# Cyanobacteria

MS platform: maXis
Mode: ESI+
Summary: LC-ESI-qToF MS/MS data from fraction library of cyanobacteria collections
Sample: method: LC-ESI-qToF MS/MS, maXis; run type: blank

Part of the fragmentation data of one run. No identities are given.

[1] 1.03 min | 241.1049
peak(134.9793, 6)
peak(148.8438, 6)
peak(148.9870, 6)
peak(162.9723, 100)
peak(163.9720, 11)
peak(164.9686, 11)
peak(180.9816, 52)
peak(186.0664, 5)
peak(197.0114, 5)
peak(198.9917, 6)

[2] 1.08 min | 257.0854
peak(119.9357, 9)
peak(134.9548, 43)
peak(162.9717, 12)
peak(176.9511, 18)
peak(178.9444, 100)
peak(179.9593, 12)
peak(180.9402, 11)
peak(196.9551, 36)
peak(197.9712, 11)
peak(228.1238, 8)

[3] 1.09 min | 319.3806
peak(147.9504, 7)
peak(162.9722, 100)
peak(167.9548, 7)
peak(180.9801, 33)
peak(199.0107, 6)
peak(240.9853, 89)
peak(241.9919, 9)
peak(242.9820, 13)
peak(258.9882, 16)
peak(273.8829, 7)

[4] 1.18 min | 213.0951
peak(46.0247, 7)
peak(97.9933, 16)
peak(106.9993, 16)
peak(116.0041, 21)
peak(135.0527, 13)
peak(136.9996, 96)
peak(137.9972, 15)
peak(146.0060, 100)
peak(147.0055, 12)
peak(176.0068, 48)

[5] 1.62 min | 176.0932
peak(90.9804, 18)
peak(97.9931, 100)
peak(101.0015, 41)
peak(106.9983, 60)
peak(107.9970, 24)
peak(116.0038, 54)
peak(117.0034, 22)
peak(137.0001, 35)
peak(137.9936, 13)
peak(146.0045, 67)

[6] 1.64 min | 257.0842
peak(101.9394, 17)
peak(132.9568, 15)
peak(134.9537, 51)
peak(137.9595, 11)
peak(150.9562, 11)
peak(162.9732, 21)
peak(176.9692, 11)
peak(178.9440, 100)
peak(179.9458, 11)
peak(196.9583, 14)

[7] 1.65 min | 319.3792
peak(130.1120, 8)
peak(139.8779, 6)
peak(149.9410, 7)
peak(162.9710, 100)
peak(164.9669, 11)
peak(180.9818, 27)
peak(181.0074, 7)
peak(218.9855, 9)
peak(240.9849, 39)
peak(316.0495, 8)

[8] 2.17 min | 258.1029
peak(101.9380, 9)
peak(134.9548, 24)
peak(154.1363, 8)
peak(178.9441, 100)
peak(179.9607, 15)
peak(183.0100, 9)
peak(194.1404, 9)
peak(196.9519, 13)
peak(206.9424, 9)
peak(256.2603, 12)

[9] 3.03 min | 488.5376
peak(217.0811, 28)
peak(323.2703, 29)
peak(372.9242, 28)
peak(408.9673, 34)
peak(412.2937, 32)
peak(413.2598, 100)
peak(429.6679, 28)
peak(470.2880, 58)
peak(471.2820, 37)
peak(486.3083, 32)

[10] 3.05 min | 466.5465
peak(227.1396, 5)
peak(319.2422, 5)
peak(337.2505, 20)
peak(338.2548, 9)
peak(412.2830, 100)
peak(413.2858, 29)
peak(414.2878, 6)
peak(430.2932, 56)
peak(431.2960, 14)
peak(448.3031, 17)

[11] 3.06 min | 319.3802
peak(83.1102, 7)
peak(162.9719, 100)
peak(163.9710, 10)
peak(164.9704, 11)
peak(171.1333, 7)
peak(180.9816, 37)
peak(204.9143, 9)
peak(230.1262, 8)
peak(240.9853, 52)
peak(261.0009, 8)

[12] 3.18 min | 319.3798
peak(134.9746, 7)
peak(149.9624, 6)
peak(162.9721, 100)
peak(163.9697, 12)
peak(164.9664, 17)
peak(180.9833, 16)
peak(184.9904, 6)
peak(200.9970, 9)
peak(240.9872, 62)
peak(241.9907, 13)

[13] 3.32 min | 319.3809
peak(116.9689, 8)
peak(136.1379, 7)
peak(162.9728, 100)
peak(163.9763, 9)
peak(164.9681, 11)
peak(180.9838, 26)
peak(181.9856, 7)
peak(223.1775, 8)
peak(240.9843, 57)
peak(258.9872, 7)

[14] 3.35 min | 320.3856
peak(107.9648, 10)
peak(159.1120, 9)
peak(162.9719, 100)
peak(163.0081, 9)
peak(163.9707, 20)
peak(164.9690, 13)
peak(180.9806, 34)
peak(240.2202, 9)
peak(240.9847, 59)
peak(258.9918, 14)

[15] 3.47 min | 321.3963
peak(119.0829, 9)
peak(149.9407, 9)
peak(162.9727, 100)
peak(166.9686, 10)
peak(180.9819, 27)
peak(240.9881, 35)
peak(241.9837, 13)
peak(242.9810, 15)
peak(243.0189, 10)
peak(260.9915, 11)

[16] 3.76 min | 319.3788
peak(148.8800, 9)
peak(162.9716, 100)
peak(163.9775, 11)
peak(164.9702, 17)
peak(180.9585, 9)
peak(180.9798, 20)
peak(198.9935, 9)
peak(201.8611, 9)
peak(240.9873, 50)
peak(258.9951, 9)

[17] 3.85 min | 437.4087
peak(102.0683, 68)
peak(288.9326, 81)
peak(289.0463, 69)
peak(298.2417, 65)
peak(300.9154, 62)
peak(357.8971, 69)
peak(360.9261, 59)
peak(373.7890, 60)
peak(386.0048, 100)
peak(416.2095, 59)

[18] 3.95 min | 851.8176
peak(270.9933, 5)
peak(272.2492, 6)
peak(398.0531, 4)
peak(437.1927, 100)
peak(438.1960, 27)
peak(439.1964, 12)
peak(454.0889, 4)
peak(455.8459, 4)
peak(744.9452, 5)
peak(745.2114, 6)

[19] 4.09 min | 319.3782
peak(122.0631, 9)
peak(146.1040, 9)
peak(149.1380, 10)
peak(162.9720, 89)
peak(172.9373, 9)
peak(180.9802, 23)
peak(240.9874, 100)
peak(241.9881, 13)
peak(242.9798, 12)
peak(258.9934, 20)

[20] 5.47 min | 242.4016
peak(137.0567, 22)
peak(158.9659, 19)
peak(162.9702, 100)
peak(163.9821, 21)
peak(176.0019, 19)
peak(180.9816, 28)
peak(183.0315, 18)
peak(198.9297, 18)
peak(206.8852, 19)
peak(224.9111, 18)

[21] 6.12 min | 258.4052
peak(99.8810, 89)
peak(113.1294, 70)
peak(160.9458, 61)
peak(179.9617, 61)
peak(188.1212, 64)
peak(197.0253, 72)
peak(209.9321, 64)
peak(219.1027, 72)
peak(240.2701, 72)
peak(256.2959, 100)

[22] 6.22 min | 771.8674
peak(226.9478, 100)
peak(231.0780, 27)
peak(290.9199, 27)
peak(319.2151, 26)
peak(362.9283, 39)
peak(587.7798, 30)
peak(638.7678, 27)
peak(680.2803, 28)
peak(697.3353, 28)
peak(698.7126, 28)

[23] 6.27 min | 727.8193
peak(135.0580, 81)
peak(226.9534, 85)
peak(236.9252, 81)
peak(590.8024, 76)
peak(596.4277, 83)
peak(600.7847, 79)
peak(616.7841, 79)
peak(639.8251, 100)
peak(642.7930, 81)
peak(647.8881, 81)

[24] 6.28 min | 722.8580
peak(134.9955, 83)
peak(158.9646, 100)
peak(171.0659, 65)
peak(209.2581, 72)
peak(380.8078, 65)
peak(557.9001, 88)
peak(578.5455, 71)
peak(616.7989, 88)
peak(646.8502, 80)
peak(705.4644, 68)

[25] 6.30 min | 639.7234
peak(147.0793, 89)
peak(170.0964, 95)
peak(215.0907, 82)
peak(287.1382, 80)
peak(301.1440, 84)
peak(350.9000, 80)
peak(511.8967, 93)
peak(533.4299, 100)
peak(553.3040, 84)
peak(590.8086, 87)

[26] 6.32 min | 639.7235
peak(142.0696, 44)
peak(158.9605, 38)
peak(226.9491, 100)
peak(255.8766, 38)
peak(289.9194, 40)
peak(304.1428, 35)
peak(315.1574, 35)
peak(370.9090, 43)
peak(581.0886, 41)
peak(591.1902, 36)

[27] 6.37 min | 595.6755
peak(158.9650, 63)
peak(173.0594, 69)
peak(173.1537, 67)
peak(226.9490, 100)
peak(303.1231, 72)
peak(324.2038, 71)
peak(510.2722, 81)
peak(525.4582, 76)
peak(533.7552, 64)
peak(539.7202, 67)

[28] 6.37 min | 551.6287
peak(139.0664, 84)
peak(157.0716, 86)
peak(199.0942, 92)
peak(279.1891, 90)
peak(354.8351, 88)
peak(418.0658, 86)
peak(418.8921, 100)
peak(484.8031, 94)
peak(500.0132, 88)
peak(506.1093, 84)

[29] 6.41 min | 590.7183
peak(133.0843, 35)
peak(212.9841, 29)
peak(226.9474, 37)
peak(246.1079, 22)
peak(277.1581, 31)
peak(310.3680, 28)
peak(375.2052, 30)
peak(437.2932, 25)
peak(469.2759, 31)
peak(573.3936, 100)

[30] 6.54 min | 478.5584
peak(108.9881, 70)
peak(177.1086, 81)
peak(189.1647, 70)
peak(224.9128, 78)
peak(258.1219, 75)
peak(260.7885, 70)
peak(359.7093, 70)
peak(407.2338, 72)
peak(435.2590, 89)
peak(450.2890, 100)

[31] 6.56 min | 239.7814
peak(66.0480, 30)
peak(77.9558, 38)
peak(132.0546, 33)
peak(144.0758, 36)
peak(162.1290, 30)
peak(162.9740, 35)
peak(196.1015, 34)
peak(218.1320, 100)
peak(225.1416, 55)
peak(227.1325, 34)

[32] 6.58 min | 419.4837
peak(155.0713, 53)
peak(174.0713, 44)
peak(208.9900, 61)
peak(216.9193, 46)
peak(282.0222, 49)
peak(288.9206, 78)
peak(293.1312, 100)
peak(307.9296, 42)
peak(350.8923, 91)
peak(402.7091, 45)

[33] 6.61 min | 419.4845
peak(147.0598, 41)
peak(214.9241, 52)
peak(283.0024, 54)
peak(284.8732, 45)
peak(327.9875, 43)
peak(350.8842, 100)
peak(350.9444, 43)
peak(380.3762, 52)
peak(387.2603, 44)
peak(388.3339, 46)

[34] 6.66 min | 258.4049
peak(125.9847, 100)
peak(127.1084, 78)
peak(131.0872, 78)
peak(207.0648, 71)
peak(218.9436, 78)
peak(219.1086, 86)
peak(220.9443, 85)
peak(242.9225, 68)
peak(256.2639, 100)
peak(256.2938, 83)

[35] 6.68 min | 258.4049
peak(134.0584, 60)
peak(158.2060, 76)
peak(180.9880, 71)
peak(182.1838, 60)
peak(192.8664, 68)
peak(197.1145, 67)
peak(215.2292, 61)
peak(220.2143, 76)
peak(256.2583, 59)
peak(256.2943, 100)

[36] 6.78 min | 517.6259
peak(216.9197, 57)
peak(226.9459, 100)
peak(241.1053, 61)
peak(243.9778, 61)
peak(262.0467, 76)
peak(356.9189, 59)
peak(389.1030, 70)
peak(467.1541, 58)
peak(486.0927, 70)
peak(507.4974, 74)

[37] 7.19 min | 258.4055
peak(131.0962, 87)
peak(170.0471, 81)
peak(179.9696, 68)
peak(182.9097, 64)
peak(188.9817, 76)
peak(207.1755, 89)
peak(214.9199, 100)
peak(241.9681, 77)
peak(250.1641, 73)
peak(256.2966, 68)

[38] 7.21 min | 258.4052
peak(137.9614, 76)
peak(143.1413, 88)
peak(148.1259, 100)
peak(162.9689, 66)
peak(175.8217, 80)
peak(199.1338, 70)
peak(201.1916, 66)
peak(220.0962, 81)
peak(236.9463, 76)
peak(246.1239, 80)

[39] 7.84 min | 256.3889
peak(102.0918, 76)
peak(166.0328, 68)
peak(174.1047, 91)
peak(177.2138, 79)
peak(187.0299, 85)
peak(205.1325, 100)
peak(217.0914, 71)
peak(219.2073, 68)
peak(224.1546, 76)
peak(240.2643, 71)

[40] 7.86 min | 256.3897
peak(76.9069, 88)
peak(154.1351, 78)
peak(189.1642, 91)
peak(190.9335, 78)
peak(196.9183, 81)
peak(197.0160, 79)
peak(202.1120, 86)
peak(214.9978, 100)
peak(245.1625, 88)
peak(249.0314, 96)

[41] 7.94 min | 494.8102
peak(135.0549, 49)
peak(226.9536, 57)
peak(262.9644, 44)
peak(288.9195, 100)
peak(331.9912, 53)
peak(350.8992, 44)
peak(394.8725, 46)
peak(424.8987, 58)
peak(433.2571, 45)
peak(448.8049, 45)

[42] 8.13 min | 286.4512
peak(135.1130, 24)
peak(186.0929, 25)
peak(206.2061, 36)
peak(220.9332, 53)
peak(236.0676, 23)
peak(249.2768, 34)
peak(265.9028, 26)
peak(268.3029, 24)
peak(284.2953, 100)
peak(284.3245, 31)

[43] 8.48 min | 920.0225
peak(226.9543, 100)
peak(236.9633, 71)
peak(243.9453, 54)
peak(306.8911, 52)
peak(321.9314, 58)
peak(338.7315, 54)
peak(384.2686, 52)
peak(553.2485, 57)
peak(576.0364, 68)
peak(643.1114, 52)

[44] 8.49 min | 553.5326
peak(226.9557, 41)
peak(288.9200, 100)
peak(312.2517, 42)
peak(315.2863, 42)
peak(351.8898, 38)
peak(364.9341, 43)
peak(460.1975, 45)
peak(486.8635, 65)
peak(519.4977, 46)
peak(535.5470, 45)

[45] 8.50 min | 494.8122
peak(141.1052, 95)
peak(158.9605, 72)
peak(226.9587, 86)
peak(252.9806, 71)
peak(264.8677, 71)
peak(270.8792, 81)
peak(288.9166, 100)
peak(291.9167, 84)
peak(405.9038, 74)
peak(430.9111, 74)

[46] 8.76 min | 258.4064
peak(98.0655, 94)
peak(149.1127, 81)
peak(180.9794, 77)
peak(210.9502, 79)
peak(218.8604, 96)
peak(219.0901, 77)
peak(219.1107, 96)
peak(224.1582, 100)
peak(256.1115, 87)
peak(256.2644, 83)

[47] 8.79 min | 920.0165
peak(90.9771, 100)
peak(158.9613, 77)
peak(174.9385, 88)
peak(465.2241, 69)
peak(486.1793, 71)
peak(556.2684, 69)
peak(643.2852, 72)
peak(696.4250, 92)
peak(751.1063, 86)
peak(789.9845, 78)

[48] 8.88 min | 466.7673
peak(107.0460, 65)
peak(143.0384, 64)
peak(205.0873, 73)
peak(262.9199, 70)
peak(330.9045, 100)
peak(424.1978, 84)
peak(424.6651, 88)
peak(426.7506, 74)
peak(463.3327, 59)
peak(463.7782, 61)

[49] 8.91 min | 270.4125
peak(97.1297, 63)
peak(122.0622, 70)
peak(196.1037, 61)
peak(209.0469, 75)
peak(209.1534, 77)
peak(209.8302, 100)
peak(268.7782, 91)

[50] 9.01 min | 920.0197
peak(111.1149, 93)
peak(158.9649, 88)
peak(320.9195, 84)
peak(329.0041, 78)
peak(591.2705, 84)
peak(641.2834, 95)
peak(643.2317, 100)
peak(790.0041, 88)
peak(876.8373, 78)
peak(917.2573, 78)

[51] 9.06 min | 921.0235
peak(226.9516, 100)
peak(243.9428, 60)
peak(308.9529, 57)
peak(476.2556, 54)
peak(531.2289, 57)
peak(625.2231, 60)
peak(626.2206, 85)
peak(643.2408, 62)
peak(789.9856, 56)
peak(869.0174, 70)

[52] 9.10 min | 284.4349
peak(116.1029, 59)
peak(116.1179, 73)
peak(130.1160, 69)
peak(141.0989, 77)
peak(169.1996, 70)
peak(175.0809, 61)
peak(187.1751, 73)
peak(247.2425, 100)
peak(250.1576, 78)
peak(282.1428, 64)

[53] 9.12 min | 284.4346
peak(149.1323, 85)
peak(171.0133, 100)
peak(176.9523, 92)
peak(184.1627, 70)
peak(208.0647, 80)
peak(222.9922, 72)
peak(237.1817, 74)
peak(249.8080, 79)
peak(265.0729, 98)
peak(268.2995, 75)

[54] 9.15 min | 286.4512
peak(73.0209, 12)
peak(102.0901, 11)
peak(151.0043, 11)
peak(179.1853, 13)
peak(201.0896, 12)
peak(220.8521, 11)
peak(221.1449, 11)
peak(233.1845, 11)
peak(268.2984, 24)
peak(284.2939, 100)

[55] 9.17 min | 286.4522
peak(91.9304, 21)
peak(100.1076, 20)
peak(146.1346, 22)
peak(175.1124, 22)
peak(216.9222, 27)
peak(220.8610, 21)
peak(220.9336, 59)
peak(229.2122, 20)
peak(268.3027, 41)
peak(284.2943, 100)

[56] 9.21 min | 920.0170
peak(226.9458, 97)
peak(235.9209, 63)
peak(242.9341, 59)
peak(306.8898, 59)
peak(363.9251, 51)
peak(570.4551, 52)
peak(591.2773, 51)
peak(645.8616, 50)
peak(788.8017, 100)
peak(789.9788, 58)

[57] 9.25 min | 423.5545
peak(141.1267, 77)
peak(156.0556, 65)
peak(257.8947, 66)
peak(261.7175, 65)
peak(288.9122, 90)
peak(295.0468, 71)
peak(295.1972, 100)
peak(309.1979, 82)
peak(351.2344, 65)
peak(421.2419, 97)

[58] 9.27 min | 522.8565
peak(136.0443, 100)
peak(177.1057, 82)
peak(189.0905, 80)
peak(246.8573, 75)
peak(283.1691, 75)
peak(317.9214, 80)
peak(341.1060, 79)
peak(423.3448, 74)
peak(469.8143, 85)
peak(489.2858, 84)

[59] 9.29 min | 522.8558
peak(184.8843, 100)
peak(320.8578, 58)
peak(331.2961, 64)
peak(384.8358, 65)
peak(455.3377, 60)
peak(476.2235, 59)
peak(519.3456, 62)
peak(520.3093, 59)
peak(520.5770, 78)
peak(521.3416, 73)

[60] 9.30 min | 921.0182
peak(158.9598, 100)
peak(226.9462, 83)
peak(417.0246, 64)
peak(591.2493, 86)
peak(595.2079, 71)
peak(625.2296, 95)
peak(635.4316, 63)
peak(645.2327, 59)
peak(719.7792, 60)
peak(902.5600, 57)

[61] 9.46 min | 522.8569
peak(226.9434, 59)
peak(264.1343, 59)
peak(320.8635, 94)
peak(355.1423, 59)
peak(385.2328, 86)
peak(440.9873, 73)
peak(447.4370, 59)
peak(479.2640, 86)
peak(520.5675, 100)
peak(521.2820, 69)

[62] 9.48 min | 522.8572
peak(184.8600, 81)
peak(226.9526, 73)
peak(270.3108, 56)
peak(288.9256, 100)
peak(375.2011, 56)
peak(469.9181, 56)
peak(472.9033, 60)
peak(477.1662, 60)
peak(479.2670, 85)
peak(508.4034, 62)

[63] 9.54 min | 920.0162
peak(226.9478, 49)
peak(362.9252, 100)
peak(479.8999, 40)
peak(492.2290, 44)
peak(518.2582, 40)
peak(539.9651, 44)
peak(591.2635, 49)
peak(627.2227, 44)
peak(644.2548, 55)
peak(659.2794, 41)

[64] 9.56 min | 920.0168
peak(226.9503, 95)
peak(430.9171, 85)
peak(488.4767, 63)
peak(542.4924, 68)
peak(591.2601, 89)
peak(592.2693, 79)
peak(625.2129, 100)
peak(659.2796, 93)
peak(789.9988, 74)
peak(901.5607, 68)

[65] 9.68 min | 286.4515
peak(208.9609, 30)
peak(211.8793, 32)
peak(220.9338, 36)
peak(221.1865, 35)
peak(262.0754, 51)
peak(267.2610, 31)
peak(268.2541, 37)
peak(268.2997, 35)
peak(269.3045, 34)
peak(284.2899, 100)

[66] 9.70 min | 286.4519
peak(148.0624, 27)
peak(150.9966, 31)
peak(151.0822, 34)
peak(182.8927, 31)
peak(186.0003, 32)
peak(233.1110, 27)
peak(241.1692, 36)
peak(245.8951, 31)
peak(261.8878, 28)
peak(284.2903, 100)

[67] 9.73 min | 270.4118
peak(121.0354, 65)
peak(155.1072, 67)
peak(158.9642, 57)
peak(162.1233, 55)
peak(166.9109, 59)
peak(186.8804, 64)
peak(223.1549, 64)
peak(237.1810, 78)
peak(241.8554, 100)
peak(251.1992, 78)

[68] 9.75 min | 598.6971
peak(302.6966, 52)
peak(341.3336, 44)
peak(362.9270, 69)
peak(419.2293, 40)
peak(430.9067, 100)
peak(587.4144, 44)
peak(587.8984, 47)
peak(595.8807, 39)
peak(596.3520, 41)
peak(596.9329, 42)

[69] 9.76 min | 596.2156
peak(219.0929, 51)
peak(226.9431, 75)
peak(252.8774, 46)
peak(357.8316, 46)
peak(362.9195, 100)
peak(363.3176, 53)
peak(386.2652, 48)
peak(494.5735, 47)
peak(526.3240, 54)
peak(587.4209, 71)

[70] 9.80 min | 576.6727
peak(280.9005, 58)
peak(310.9044, 52)
peak(492.9063, 54)
peak(529.3786, 61)
peak(559.2668, 52)
peak(565.4028, 70)
peak(566.5556, 54)
peak(573.3246, 54)
peak(573.8440, 57)
peak(574.9169, 100)

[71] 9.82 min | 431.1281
peak(158.9637, 18)
peak(226.9492, 100)
peak(227.9507, 10)
peak(235.1301, 8)
peak(294.9344, 9)
peak(320.8618, 10)
peak(362.9240, 10)
peak(398.7381, 8)
peak(428.3001, 11)
peak(429.3025, 11)

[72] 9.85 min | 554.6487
peak(158.9649, 66)
peak(210.1103, 43)
peak(276.1553, 44)
peak(420.8887, 100)
peak(530.0013, 44)
peak(543.3809, 68)
peak(551.3561, 44)
peak(551.8888, 54)
peak(552.6353, 87)
peak(552.9137, 43)

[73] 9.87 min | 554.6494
peak(282.3024, 59)
peak(417.2371, 66)
peak(489.8929, 62)
peak(531.3527, 57)
peak(544.4257, 55)
peak(551.3510, 71)
peak(551.6011, 62)
peak(551.8832, 97)
peak(552.3582, 66)
peak(552.3936, 100)

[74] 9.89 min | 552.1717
peak(214.1555, 31)
peak(301.2202, 24)
peak(398.9677, 22)
peak(417.2476, 22)
peak(477.3394, 24)
peak(515.1455, 26)
peak(537.9962, 28)
peak(542.3988, 23)
peak(545.9589, 30)
peak(550.6293, 100)

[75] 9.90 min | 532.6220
peak(158.9605, 75)
peak(226.9506, 100)
peak(232.1217, 32)
peak(471.7971, 52)
peak(489.8016, 39)
peak(521.3599, 50)
peak(522.3735, 32)
peak(529.8084, 44)
peak(529.8445, 39)
peak(529.8857, 34)

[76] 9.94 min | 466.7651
peak(135.0506, 76)
peak(158.9624, 100)
peak(226.9564, 89)
peak(242.2803, 89)
peak(288.9137, 69)
peak(329.0438, 73)
peak(329.2421, 66)
peak(412.7370, 73)
peak(424.1494, 67)
peak(463.2823, 64)

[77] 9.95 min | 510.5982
peak(158.9606, 9)
peak(238.9101, 11)
peak(284.8494, 9)
peak(306.8915, 13)
peak(329.2460, 9)
peak(346.1483, 9)
peak(373.2036, 10)
peak(499.3592, 12)
peak(507.8654, 10)
peak(508.5776, 100)

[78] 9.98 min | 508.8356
peak(184.8983, 87)
peak(199.1254, 80)
peak(207.9991, 80)
peak(217.8931, 100)
peak(283.2804, 69)
peak(310.8348, 74)
peak(464.9977, 69)
peak(475.3175, 72)
peak(507.2976, 92)
peak(507.3351, 70)

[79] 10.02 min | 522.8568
peak(135.0461, 32)
peak(184.8905, 33)
peak(209.0217, 40)
peak(251.1971, 39)
peak(485.7852, 32)
peak(488.3259, 100)
peak(488.8306, 65)
peak(489.3238, 31)
peak(489.8326, 34)
peak(520.5805, 35)

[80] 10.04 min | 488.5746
peak(122.1043, 69)
peak(135.0599, 67)
peak(188.0962, 69)
peak(216.9132, 63)
peak(226.9502, 87)
peak(298.9288, 64)
peak(373.9153, 65)
peak(392.1778, 68)
peak(404.8123, 64)
peak(477.3449, 100)

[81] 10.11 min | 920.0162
peak(226.9487, 94)
peak(518.2239, 20)
peak(525.8553, 18)
peak(531.2386, 19)
peak(559.2225, 28)
peak(591.2575, 100)
peak(592.2661, 22)
peak(625.2211, 29)
peak(659.2873, 17)
peak(677.3029, 40)

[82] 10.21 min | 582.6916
peak(226.9477, 100)
peak(254.1452, 51)
peak(301.2023, 54)
peak(361.1681, 57)
peak(362.9300, 74)
peak(447.9044, 60)
peak(467.3480, 56)
peak(524.8255, 53)
peak(579.3525, 55)
peak(580.5330, 52)

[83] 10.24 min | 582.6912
peak(158.9627, 83)
peak(214.1592, 45)
peak(231.1960, 46)
peak(311.9287, 52)
peak(343.9130, 60)
peak(446.8153, 47)
peak(447.9034, 60)
peak(571.4145, 100)
peak(579.3608, 75)
peak(580.6302, 53)

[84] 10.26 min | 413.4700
peak(174.0900, 25)
peak(253.1374, 27)
peak(275.1384, 25)
peak(301.1392, 37)
peak(371.1628, 72)
peak(389.1699, 28)
peak(409.2567, 25)
peak(410.4712, 100)
peak(411.2193, 27)
peak(411.4737, 55)

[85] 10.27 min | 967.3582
peak(226.8330, 10)
peak(226.9509, 16)
peak(336.9221, 9)
peak(344.9433, 9)
peak(389.8767, 15)
peak(420.8825, 12)
peak(494.5640, 100)
peak(495.2933, 20)
peak(495.5659, 21)
peak(496.5713, 18)

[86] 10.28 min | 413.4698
peak(109.0990, 54)
peak(110.0994, 19)
peak(181.0794, 21)
peak(298.2869, 21)
peak(301.1331, 52)
peak(371.1598, 41)
peak(393.3858, 23)
peak(410.4729, 51)
peak(411.3060, 56)
peak(411.4765, 100)

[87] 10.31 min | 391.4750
peak(110.1026, 53)
peak(128.1403, 46)
peak(149.0222, 60)
peak(167.0284, 100)
peak(178.9836, 51)
peak(207.0965, 43)
peak(315.1617, 44)
peak(316.3037, 64)
peak(332.9837, 54)
peak(389.2495, 43)

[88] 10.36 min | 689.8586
peak(226.9480, 43)
peak(230.9238, 34)
peak(231.2020, 33)
peak(408.1945, 34)
peak(409.2122, 36)
peak(410.1788, 38)
peak(430.9130, 32)
peak(458.2816, 33)
peak(621.3973, 38)
peak(686.4337, 100)

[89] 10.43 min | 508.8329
peak(156.0734, 62)
peak(226.9508, 60)
peak(306.8925, 82)
peak(312.3661, 60)
peak(378.8992, 85)
peak(381.3039, 60)
peak(437.4976, 68)
peak(438.7762, 88)
peak(506.4591, 76)
peak(507.3208, 100)

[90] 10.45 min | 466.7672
peak(226.9483, 100)
peak(288.8628, 50)
peak(329.2638, 46)
peak(357.1398, 50)
peak(375.2010, 58)
peak(397.3171, 46)
peak(404.9179, 46)
peak(459.2948, 50)
peak(464.2915, 49)
peak(465.2515, 78)

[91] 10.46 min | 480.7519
peak(100.0796, 58)
peak(102.0881, 64)
peak(185.8270, 70)
peak(222.1045, 56)
peak(226.9526, 60)
peak(243.9454, 63)
peak(256.2636, 100)
peak(257.1923, 62)
peak(413.3231, 55)
peak(478.7100, 74)

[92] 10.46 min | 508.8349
peak(158.9600, 48)
peak(213.0856, 47)
peak(226.9508, 47)
peak(232.1282, 60)
peak(256.2645, 95)
peak(270.3140, 47)
peak(306.9012, 54)
peak(439.1714, 50)
peak(506.5924, 53)
peak(507.3195, 100)

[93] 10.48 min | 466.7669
peak(158.9583, 83)
peak(227.9633, 58)
peak(328.3650, 57)
peak(329.2526, 57)
peak(341.9036, 57)
peak(382.2206, 55)
peak(421.8448, 57)
peak(460.2713, 55)
peak(464.2866, 100)
peak(465.2295, 59)

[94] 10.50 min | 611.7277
peak(226.9484, 100)
peak(243.9365, 27)
peak(268.9708, 27)
peak(277.1675, 28)
peak(336.9281, 35)
peak(404.9096, 28)
peak(472.9007, 46)
peak(576.8847, 36)
peak(600.4355, 27)
peak(608.9097, 28)

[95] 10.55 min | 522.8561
peak(184.8874, 45)
peak(252.8724, 40)
peak(270.3171, 50)
peak(315.2739, 29)
peak(320.8657, 85)
peak(330.8404, 29)
peak(388.8478, 92)
peak(480.5134, 31)
peak(519.8589, 35)
peak(520.5827, 100)

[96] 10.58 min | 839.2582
peak(158.9609, 10)
peak(226.9480, 100)
peak(362.9253, 19)
peak(365.0534, 8)
peak(430.9087, 18)
peak(566.8903, 19)
peak(634.8757, 10)
peak(702.8619, 11)
peak(837.5618, 11)
peak(837.7034, 8)

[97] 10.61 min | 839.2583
peak(158.9639, 24)
peak(226.9491, 100)
peak(294.9340, 17)
peak(362.9282, 39)
peak(430.9094, 18)
peak(566.8990, 32)
peak(583.2499, 22)
peak(634.8813, 17)
peak(702.8618, 31)
peak(770.8596, 14)

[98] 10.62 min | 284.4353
peak(177.1087, 75)
peak(205.9807, 75)
peak(215.0218, 100)
peak(216.1231, 98)
peak(228.8179, 82)
peak(232.2468, 73)
peak(238.8765, 80)
peak(267.1473, 80)
peak(268.1922, 79)
peak(268.2998, 79)

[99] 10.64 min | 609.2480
peak(100.0718, 61)
peak(187.1669, 62)
peak(226.9496, 95)
peak(251.1877, 65)
peak(268.8541, 67)
peak(282.3032, 80)
peak(336.8279, 80)
peak(337.9865, 61)
peak(472.8947, 76)
peak(606.4226, 100)

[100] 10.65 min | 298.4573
peak(184.8844, 100)
peak(186.8897, 33)
peak(221.9896, 31)
peak(226.9501, 36)
peak(252.8749, 60)
peak(257.2474, 32)
peak(258.2781, 76)
peak(271.1334, 36)
peak(283.2238, 36)
peak(296.2944, 32)

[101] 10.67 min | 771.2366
peak(158.9625, 25)
peak(195.0000, 11)
peak(216.9228, 10)
peak(226.9520, 100)
peak(344.3376, 11)
peak(430.9129, 41)
peak(498.9016, 38)
peak(566.8897, 18)
peak(702.8552, 15)
peak(767.5073, 10)

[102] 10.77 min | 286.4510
peak(113.1314, 10)
peak(177.7927, 8)
peak(189.9786, 8)
peak(195.1361, 8)
peak(215.8923, 8)
peak(220.9371, 9)
peak(243.8842, 9)
peak(284.0144, 9)
peak(284.2223, 17)
peak(284.2958, 100)

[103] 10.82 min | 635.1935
peak(158.9610, 24)
peak(226.9492, 77)
peak(294.9388, 14)
peak(362.9249, 100)
peak(363.9321, 12)
peak(430.9115, 82)
peak(431.9149, 18)
peak(498.9063, 16)
peak(566.8889, 12)
peak(633.4209, 20)

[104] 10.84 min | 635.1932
peak(158.9614, 16)
peak(226.9492, 100)
peak(236.8019, 6)
peak(265.1927, 7)
peak(362.9243, 83)
peak(379.2356, 7)
peak(430.9120, 87)
peak(431.9188, 13)
peak(498.9002, 24)
peak(633.4156, 9)

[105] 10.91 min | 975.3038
peak(226.9493, 100)
peak(362.9300, 37)
peak(430.9149, 32)
peak(634.8732, 17)
peak(702.8617, 47)
peak(770.8531, 16)
peak(838.8420, 35)
peak(839.4977, 13)
peak(906.8278, 11)
peak(971.6234, 11)

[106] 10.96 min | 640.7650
peak(158.9697, 73)
peak(214.1585, 58)
peak(406.7232, 60)
peak(507.1407, 78)
peak(542.6528, 96)
peak(628.1143, 60)
peak(637.9538, 90)
peak(637.9915, 59)
peak(638.4655, 100)
peak(638.7054, 59)

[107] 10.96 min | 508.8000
peak(161.8526, 37)
peak(256.2603, 100)
peak(284.2888, 53)
peak(306.8943, 65)
peak(312.3476, 35)
peak(345.0455, 33)
peak(352.8022, 33)
peak(371.1664, 81)
peak(439.1501, 61)
peak(504.9497, 33)

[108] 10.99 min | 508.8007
peak(184.9487, 59)
peak(227.0127, 55)
peak(272.2987, 59)
peak(371.2628, 94)
peak(415.8782, 55)
peak(441.4038, 100)
peak(441.4823, 71)
peak(442.3985, 62)
peak(471.9247, 68)
peak(492.6854, 56)

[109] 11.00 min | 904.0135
peak(159.0012, 17)
peak(227.0073, 100)
peak(363.0181, 18)
peak(431.0206, 20)
peak(499.0309, 19)
peak(565.3918, 20)
peak(635.0444, 16)
peak(703.0484, 29)
peak(771.0449, 21)
peak(771.0810, 22)

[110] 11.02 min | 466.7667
peak(56.9011, 61)
peak(159.0462, 100)
peak(182.9857, 55)
peak(185.9890, 62)
peak(225.1195, 57)
peak(227.0731, 94)
peak(266.0980, 56)
peak(282.9653, 55)
peak(385.3880, 56)
peak(464.0425, 80)

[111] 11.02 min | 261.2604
peak(122.0469, 71)
peak(136.1617, 90)
peak(189.1947, 75)
peak(190.9948, 73)
peak(191.0823, 61)
peak(215.8610, 82)
peak(259.3079, 100)

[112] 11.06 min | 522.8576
peak(184.9344, 29)
peak(203.0829, 17)
peak(227.0130, 22)
peak(252.9402, 22)
peak(320.9432, 27)
peak(342.1075, 18)
peak(388.9435, 33)
peak(389.9462, 21)
peak(479.0359, 18)
peak(520.7104, 100)

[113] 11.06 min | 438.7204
peak(252.9402, 42)
peak(301.2579, 38)
peak(371.1970, 38)
peak(371.2623, 100)
peak(372.2608, 45)
peak(374.1358, 40)
peak(376.3600, 38)
peak(406.3268, 42)
peak(421.1385, 43)
peak(436.0307, 49)

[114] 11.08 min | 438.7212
peak(159.0063, 60)
peak(273.1008, 76)
peak(307.0257, 71)
peak(320.2122, 61)
peak(323.0244, 61)
peak(370.1088, 60)
peak(371.2585, 100)
peak(371.9218, 57)
peak(372.2712, 57)
peak(436.4545, 75)

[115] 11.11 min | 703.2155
peak(159.0444, 51)
peak(227.0668, 100)
peak(228.0759, 13)
peak(295.0838, 16)
peak(431.1354, 81)
peak(432.1383, 17)
peak(499.1591, 38)
peak(501.1808, 20)
peak(567.1776, 22)
peak(700.9272, 15)

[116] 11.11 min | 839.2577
peak(159.0464, 14)
peak(227.0681, 100)
peak(293.1179, 9)
peak(363.1149, 24)
peak(431.1333, 21)
peak(499.1597, 18)
peak(567.1848, 31)
peak(583.5500, 18)
peak(635.1942, 13)
peak(703.2349, 18)

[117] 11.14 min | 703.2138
peak(159.0051, 37)
peak(227.0083, 100)
peak(354.9794, 9)
peak(363.0197, 42)
peak(431.0223, 89)
peak(433.0252, 16)
peak(499.0303, 28)
peak(567.0345, 17)
peak(700.1714, 10)
peak(700.9193, 11)

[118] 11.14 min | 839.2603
peak(159.0032, 20)
peak(227.0078, 100)
peak(295.0184, 9)
peak(363.0177, 25)
peak(431.0229, 15)
peak(567.0339, 21)
peak(568.0262, 9)
peak(635.0446, 20)
peak(703.0413, 18)
peak(771.0691, 9)
